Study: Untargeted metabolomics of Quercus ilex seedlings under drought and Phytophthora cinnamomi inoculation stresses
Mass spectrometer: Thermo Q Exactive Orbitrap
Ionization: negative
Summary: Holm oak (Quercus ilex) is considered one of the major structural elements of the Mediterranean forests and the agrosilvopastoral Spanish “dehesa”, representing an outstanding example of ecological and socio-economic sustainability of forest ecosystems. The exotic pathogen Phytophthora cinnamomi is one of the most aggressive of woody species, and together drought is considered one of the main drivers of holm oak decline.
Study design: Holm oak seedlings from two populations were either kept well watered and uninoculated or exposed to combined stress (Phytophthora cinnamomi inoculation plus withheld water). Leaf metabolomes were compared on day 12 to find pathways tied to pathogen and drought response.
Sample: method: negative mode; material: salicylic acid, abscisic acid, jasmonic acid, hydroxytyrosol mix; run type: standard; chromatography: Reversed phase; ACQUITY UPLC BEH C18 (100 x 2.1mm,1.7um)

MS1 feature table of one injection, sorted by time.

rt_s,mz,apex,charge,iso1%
331,97.974,8.0e4,-,-
332,319.082,4.0e5,-,-
332,112.959,1.6e5,-,-
333,99.926,3.8e5,-,-
333,253.918,7.9e4,-,-
334,189.077,1.1e5,-,-
335,126.905,6.5e5,-,-
335,112.954,7.7e4,-,-
335,173.082,1.1e6,1,9
335,112.418,5.3e5,-,-
335,222.951,2.2e5,-,-
335,195.064,1.6e5,-,-
335,259.119,1.5e5,-,-
335,129.936,1.2e5,-,-
336,250.903,9.2e4,-,-
337,112.946,3.3e5,-,-
337,433.041,1.4e5,-,-
337,210.916,8.6e4,-,-
338,225.113,9.4e5,1,11
338,293.101,1.2e5,-,-
338,127.040,8.0e4,-,-
339,415.137,1.0e6,-,-
339,445.127,6.0e5,-,-
339,483.125,2.7e5,-,-
339,96.966,2.3e5,-,-
339,426.856,1.2e5,-,-
339,175.061,8.1e4,-,-
340,334.911,1.2e5,-,-
340,157.087,1.1e5,-,-
340,300.881,1.0e5,-,-
340,131.952,9.1e4,-,-
340,368.919,8.4e4,-,-
340,104.929,7.6e4,-,-
340,230.935,1.1e5,-,-
340,359.871,9.4e4,-,-
340,310.880,8.8e4,-,-
340,451.820,7.8e4,-,-
341,112.419,7.1e5,-,-
341,112.996,2.0e5,-,-
341,113.554,1.3e5,-,-
341,399.849,1.3e5,-,-
341,241.108,1.3e5,-,-
341,266.905,1.2e5,-,-
342,113.024,6.6e5,-,-
342,171.066,5.8e5,-,-
342,101.024,5.5e5,-,-
342,286.864,1.1e5,-,-
342,126.027,9.0e4,-,-
343,112.420,2.2e5,-,-
343,291.883,1.1e5,-,-
344,161.936,1.2e5,-,-
344,233.948,1.0e5,-,-
344,102.957,9.9e5,-,-
344,159.939,2.2e5,-,-
344,307.891,1.8e5,-,-
344,116.933,1.8e5,-,-
344,375.878,1.7e5,-,-
344,271.929,1.4e5,-,-
344,343.906,1.3e5,-,-
344,113.154,1.3e5,-,-
344,331.861,1.2e5,-,-
344,227.894,1.2e5,-,-
344,339.916,1.1e5,-,-
344,164.964,1.0e5,-,-
344,334.897,9.8e4,-,-
344,127.076,9.6e4,-,-
344,184.944,9.1e4,-,-
344,299.851,8.2e4,-,-
344,317.951,8.0e4,-,-
345,241.914,9.9e4,-,-
345,266.911,9.3e4,-,-
345,507.876,8.0e4,-,-
346,243.124,1.7e5,-,-
346,172.941,9.6e4,-,-
346,246.950,7.8e4,-,-
347,111.998,9.7e4,-,-
348,113.557,7.2e5,-,-
348,113.012,1.7e5,-,-
348,256.955,1.2e5,-,-
348,300.919,1.1e5,-,-
348,402.857,9.3e4,-,-
348,185.082,8.0e4,-,-
348,240.943,7.9e4,-,-
348,113.153,1.5e5,-,-
348,330.899,1.2e5,-,-
348,269.139,1.0e5,-,-
348,251.077,9.4e4,-,-
348,100.937,8.5e4,-,-
348,288.936,8.3e4,-,-
348,250.903,7.7e4,-,-
349,306.919,1.8e5,-,-
349,268.878,1.5e5,-,-
349,342.873,1.4e5,-,-
349,235.046,9.5e4,-,-
349,290.903,9.2e4,-,-
350,112.972,2.2e5,-,-
350,520.859,1.1e5,-,-
350,223.046,1.1e5,-,-
350,230.029,9.9e4,-,-
350,158.928,9.5e4,-,-
350,267.919,8.6e4,-,-
350,268.907,8.5e4,-,-
351,300.999,2.2e5,-,-
351,110.985,1.1e5,-,-
351,526.876,9.9e4,-,-
352,99.926,5.2e5,-,-
352,113.557,4.0e5,-,-
352,582.881,7.9e4,-,-
352,283.134,7.9e4,-,-
353,170.018,8.7e4,-,-
353,145.942,8.4e4,-,-
353,246.894,8.4e4,-,-
353,102.949,7.7e4,-,-
353,112.999,2.8e5,-,-
353,146.961,2.2e5,-,-
353,237.077,2.0e5,-,-
353,113.153,1.3e5,-,-
353,278.937,1.2e5,-,-
353,322.863,8.8e4,-,-
353,394.844,8.2e4,-,-
354,113.025,4.4e5,-,-
354,156.930,1.3e5,-,-
355,99.009,2.1e5,-,-
355,113.572,1.3e5,-,-
355,467.836,1.3e5,-,-
355,86.986,9.1e4,-,-
356,243.124,4.1e5,-,-
356,190.015,4.0e5,-,-
356,215.994,1.3e5,-,-
356,328.880,1.1e5,-,-
356,310.880,9.6e4,-,-
357,102.957,7.5e5,-,-
357,112.960,1.5e5,-,-
357,297.900,9.3e4,-,-
357,451.820,8.5e4,-,-
357,135.902,8.1e4,-,-
357,99.926,5.4e5,-,-
357,241.108,5.1e5,-,-
357,227.093,1.3e5,-,-
357,110.985,8.9e4,-,-
359,101.934,8.5e5,-,-
359,136.266,4.3e5,-,-
359,253.144,2.5e5,-,-
359,317.087,1.0e5,-,-
360,194.983,1.1e6,-,-
360,276.942,1.1e6,-,-
360,365.025,1.1e6,-,-
360,340.986,1.0e6,-,-
360,408.974,7.9e5,-,-
360,287.913,7.6e5,-,-
360,349.934,7.1e5,-,-
360,159.006,6.6e5,-,-
360,179.012,6.5e5,-,-
360,267.968,6.4e5,-,-
360,416.997,6.3e5,-,-
360,334.969,6.3e5,-,-
360,376.942,6.0e5,-,-
360,304.937,4.7e5,-,-
360,433.013,4.5e5,-,-
360,392.958,4.4e5,-,-
360,137.788,4.4e5,-,-
360,417.922,3.9e5,-,-
360,355.900,3.9e5,-,-
360,331.929,3.4e5,-,-
360,318.954,3.4e5,-,-
360,395.954,3.4e5,-,-
360,238.949,3.4e5,-,-
360,354.960,3.2e5,-,-
360,196.980,3.2e5,-,-
360,306.937,2.3e5,-,-
360,402.957,2.3e5,-,-
360,279.951,2.1e5,-,-
360,288.964,2.1e5,-,-
360,386.941,2.0e5,-,-
360,244.957,1.8e5,-,-
360,476.961,1.8e5,-,-
360,396.901,1.8e5,-,-
360,423.888,1.7e5,-,-
360,385.890,1.7e5,-,-
360,356.908,1.7e5,-,-
360,344.929,1.6e5,-,-
360,194.960,1.6e5,-,-
360,482.928,1.3e5,-,-
360,253.093,1.3e5,-,-
360,253.952,1.3e5,-,-
360,485.909,1.2e5,-,-
360,286.919,1.2e5,-,-
360,137.807,1.1e5,-,-
360,117.933,8.0e4,-,-
361,113.024,7.0e5,-,-
361,304.065,4.1e5,-,-
361,346.952,2.2e5,-,-
361,414.940,2.2e5,-,-
361,191.952,2.1e5,-,-
361,444.930,2.1e5,-,-
361,271.918,2.0e5,-,-
361,356.952,2.0e5,-,-
361,191.033,1.7e5,-,-
361,240.944,1.4e5,-,-
361,224.998,1.3e5,-,-
